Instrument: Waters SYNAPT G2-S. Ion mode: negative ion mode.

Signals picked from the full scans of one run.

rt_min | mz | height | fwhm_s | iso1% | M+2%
0.12 | 283.263 | 5.0e2 | 7 | - | -
0.25 | 528.825 | 4.5e2 | 7 | - | -
0.27 | 281.248 | 3.8e2 | 21 | - | -
0.34 | 330.915 | 4.5e2 | 18 | - | -
0.34 | 102.972 | 4.0e2 | 10 | - | -
0.36 | 588.898 | 1.2e3 | 9 | - | -
0.36 | 514.895 | 7.0e2 | 7 | - | -
0.36 | 195.913 | 4.4e2 | 11 | - | -
0.36 | 489.801 | 3.9e2 | 16 | - | -
0.40 | 306.919 | 4.5e2 | 18 | - | -
0.40 | 308.098 | 3.8e2 | 19 | - | -
0.44 | 654.844 | 4.8e2 | 20 | - | -
0.45 | 392.885 | 4.4e2 | 12 | - | -
0.47 | 582.878 | 6.4e2 | 11 | - | -
0.47 | 444.868 | 4.8e2 | 11 | - | -
0.54 | 722.827 | 4.0e2 | 18 | - | -
0.56 | 460.837 | 5.3e2 | 8 | - | -
0.59 | 514.893 | 1.2e3 | 7 | - | -
0.59 | 324.863 | 4.1e2 | 13 | - | -
0.60 | 271.874 | 4.9e2 | 20 | - | -
0.64 | 184.876 | 1.8e3 | 4 | - | -
0.64 | 156.895 | 6.2e2 | 8 | - | -
0.65 | 333.059 | 1.9e3 | 4 | - | -
0.65 | 280.988 | 1.4e3 | 4 | - | -
0.65 | 241.011 | 1.3e3 | 4 | - | -
0.67 | 300.049 | 3.0e3 | 6 | 10 | -
0.67 | 146.867 | 2.9e3 | 4 | - | -
0.67 | 144.870 | 2.7e3 | 5 | - | -
0.67 | 259.022 | 2.0e3 | 6 | - | -
0.67 | 96.970 | 1.0e3 | 5 | - | -
0.67 | 289.032 | 9.6e2 | 5 | - | -
0.67 | 177.845 | 9.4e2 | 5 | - | -
0.67 | 148.864 | 9.3e2 | 4 | - | -
0.67 | 303.001 | 8.7e2 | 4 | - | -
0.67 | 228.965 | 8.6e2 | 4 | - | -
0.67 | 211.001 | 8.4e2 | 5 | - | -
0.67 | 316.980 | 6.2e2 | 4 | - | -
0.67 | 258.038 | 5.5e2 | 4 | - | -
0.69 | 179.842 | 1.2e3 | 4 | - | -
0.71 | 253.050 | 2.8e3 | 7 | - | -
